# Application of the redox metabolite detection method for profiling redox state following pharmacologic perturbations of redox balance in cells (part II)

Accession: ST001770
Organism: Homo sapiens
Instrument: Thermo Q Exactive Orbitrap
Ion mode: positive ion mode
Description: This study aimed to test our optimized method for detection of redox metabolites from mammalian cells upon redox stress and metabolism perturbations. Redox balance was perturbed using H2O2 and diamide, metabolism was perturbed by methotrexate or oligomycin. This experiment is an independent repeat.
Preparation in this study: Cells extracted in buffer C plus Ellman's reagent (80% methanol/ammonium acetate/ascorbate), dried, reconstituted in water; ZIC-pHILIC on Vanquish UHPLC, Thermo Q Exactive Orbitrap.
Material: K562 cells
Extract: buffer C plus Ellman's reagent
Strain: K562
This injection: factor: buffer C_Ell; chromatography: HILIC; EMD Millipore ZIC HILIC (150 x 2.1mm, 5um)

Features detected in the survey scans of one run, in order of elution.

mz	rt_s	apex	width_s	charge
714.641	888	1.5e5	20	-
714.558	888	1.3e5	26	-
714.474	888	9.5e4	9	2
203.183	888	9.5e4	210	-
120.102	888	9.0e4	169	-
428.274	888	7.9e4	256	-
710.506	888	7.1e4	15	-
146.159	888	6.7e4	13	-
212.084	888	6.4e4	123	-
148.060	888	6.1e4	250	-
180.086	888	6.1e4	98	-
90.091	888	5.9e4	136	-
828.422	888	5.8e4	13	-
431.383	888	5.2e4	22	-
448.362	888	4.9e4	18	-
159.168	888	4.7e4	46	-
240.142	890	1.1e5	265	-
139.018	890	6.5e4	239	-
341.002	890	6.2e4	77	-
172.133	890	6.2e4	232	-
168.147	890	6.2e4	241	-
238.180	890	5.9e4	267	-
284.888	890	5.8e4	79	-
314.963	890	5.5e4	48	-
175.127	892	9.9e4	18	-
220.925	892	6.5e4	118	-
521.064	892	6.3e4	22	-
123.040	894	1.6e5	260	-
262.906	894	1.2e5	105	-
710.363	894	9.8e4	39	-
198.905	894	9.0e4	217	-
714.892	894	7.1e4	13	-
238.898	894	6.4e4	243	-
193.143	894	5.6e4	31	-
621.192	896	1.1e5	11	-
266.966	896	9.4e4	96	-
218.984	896	9.4e4	177	-
709.646	896	6.5e4	22	-
779.608	899	7.0e4	18	-
251.185	899	5.8e4	256	-
201.972	899	5.1e4	191	-
172.097	899	4.9e4	237	-
142.948	903	4.3e5	234	-
390.958	903	6.5e4	81	-
172.169	903	5.7e4	258	-
146.171	903	5.7e4	11	-
175.127	903	5.0e4	11	-
176.923	903	5.0e4	212	-
244.190	905	8.2e4	153	-
177.957	905	6.0e4	177	-
944.526	907	6.2e4	9	-
828.086	907	5.7e4	13	-
219.195	907	4.8e4	28	-
621.568	910	1.3e5	11	-
166.107	910	5.6e4	265	-
944.762	910	5.5e4	9	-
203.006	912	9.0e4	147	-
158.913	912	5.2e4	42	-
412.940	918	5.5e4	77	-
241.154	921	1.1e5	276	-
400.243	921	6.4e4	265	-
146.159	921	6.3e4	42	-
130.050	923	4.9e5	110	-
828.254	925	6.7e4	33	-
177.039	929	7.0e4	267	-
456.937	931	6.7e4	20	-
278.202	931	5.9e4	105	-
290.268	931	5.0e4	90	-
152.047	934	7.5e5	517	-
430.000	934	2.8e5	20	-
217.950	934	9.1e4	210	-
828.087	934	6.1e4	20	-
145.049	934	4.6e4	33	-
212.105	936	6.8e4	28	-
146.171	936	6.3e4	28	-
82.014	938	5.7e4	254	-
610.182	940	7.9e4	250	-
431.003	940	4.8e4	13	-
285.199	942	5.2e4	219	-
828.422	942	4.9e4	20	-
714.642	945	8.4e4	13	-
150.112	945	7.7e4	271	-
146.159	949	6.2e4	28	-
367.004	951	6.8e4	28	-
239.932	962	5.8e4	208	-
193.133	962	4.7e4	105	-
223.063	964	5.0e4	70	-
367.181	967	5.5e4	70	-
709.790	969	1.0e5	24	-
709.646	969	6.6e4	24	-
710.363	984	8.2e4	18	-
146.159	984	5.1e4	42	-
828.253	986	5.0e4	15	-
151.096	993	8.3e4	273	-
212.105	995	5.2e4	11	-
709.646	997	7.5e4	13	-
352.258	997	5.5e4	31	-
270.147	997	4.7e4	33	-
125.036	999	5.6e4	258	-
621.192	1002	7.3e4	15	-
96.957	1004	5.6e4	243	-
143.106	1006	6.6e4	208	-
124.087	1008	5.9e5	22	-
621.442	1008	1.0e5	11	-
376.891	1008	5.0e4	173	-
621.568	1010	5.1e4	18	-
119.085	1013	1.3e5	26	-
146.159	1013	5.4e4	24	-
151.112	1015	6.6e4	241	-
828.255	1015	6.5e4	33	-
141.091	1015	5.2e4	77	-
235.169	1017	8.3e4	278	-
212.105	1017	6.4e4	15	-
141.138	1017	5.3e4	77	-
146.171	1017	5.1e4	9	-
145.049	1017	4.9e4	120	-
159.168	1019	1.6e5	81	-
194.117	1019	1.4e5	276	-
146.159	1019	5.4e4	15	-
212.084	1021	5.8e4	85	-
149.117	1023	5.3e4	215	-
222.920	1026	4.9e4	232	-
179.990	1030	4.8e4	226	-
119.085	1032	1.3e5	22	-
191.164	1032	1.1e5	271	-
274.943	1032	5.8e4	177	-
538.162	1032	5.5e4	252	-
124.087	1034	5.3e5	37	-
621.443	1034	6.7e4	9	-
169.133	1034	6.5e4	258	-
304.247	1037	7.1e4	265	-
212.105	1039	5.8e4	35	-
250.188	1039	5.5e4	110	-
167.106	1039	4.8e4	241	-
169.122	1041	5.1e4	245	-
621.567	1045	7.6e4	31	-
155.106	1045	6.3e4	261	-
123.117	1045	5.8e4	254	-
177.091	1045	4.8e4	116	-
146.159	1048	5.1e4	18	-
710.220	1052	9.3e4	20	-
374.902	1052	5.4e4	166	-
233.967	1054	5.2e4	153	-
296.925	1059	1.1e5	158	-
198.001	1063	9.3e4	204	-
128.953	1065	7.8e5	193	-
458.688	1065	8.9e4	81	-
197.017	1065	7.5e4	162	-
297.959	1065	5.7e4	210	-
102.013	1065	5.1e4	147	-
146.159	1065	4.9e4	35	-
124.087	1067	5.0e5	37	-
709.789	1069	8.6e4	31	-
219.982	1069	6.5e4	162	-
130.050	1074	4.1e5	31	-
139.112	1076	4.8e4	258	-
459.190	1083	4.9e4	22	-
136.950	1087	1.0e5	228	-
273.959	1091	5.6e4	145	-
120.023	1094	5.7e4	145	-
621.442	1094	5.4e4	22	-
127.039	1094	5.3e4	164	-
143.039	1098	2.2e5	208	-
212.084	1100	5.9e4	35	-
362.897	1102	6.3e4	68	-
124.087	1104	4.5e5	15	-
152.128	1107	6.5e4	226	-
144.927	1109	8.7e4	88	-
181.939	1109	6.8e4	24	-
146.159	1109	5.2e4	11	-
218.948	1111	1.3e5	112	-
146.171	1111	5.5e4	24	-
260.879	1111	5.4e4	226	-
284.920	1111	5.0e4	35	-
130.050	1113	4.1e5	33	-
164.930	1113	3.3e5	252	-
186.912	1113	2.7e5	35	-
202.921	1113	2.6e5	99	-
140.971	1113	2.2e5	111	-
268.893	1113	1.7e5	35	-
162.929	1113	1.6e5	243	-
186.944	1113	1.2e5	109	-
226.936	1113	9.0e4	39	-
242.913	1113	5.7e4	15	-
226.904	1115	2.3e5	15	-
180.964	1115	1.9e5	33	-
266.896	1115	1.9e5	13	-
308.885	1115	1.6e5	15	-
484.895	1115	1.4e5	13	-
374.857	1115	1.3e5	15	-
292.907	1115	1.1e5	11	-
414.849	1115	1.0e5	13	-
332.868	1115	1.0e5	13	-
482.822	1115	7.0e4	9	-
146.159	1115	6.7e4	13	-
206.943	1115	6.3e4	37	-
398.872	1115	6.1e4	39	-
312.907	1115	5.4e4	15	-
358.879	1115	5.2e4	17	-
378.904	1115	5.1e4	11	-
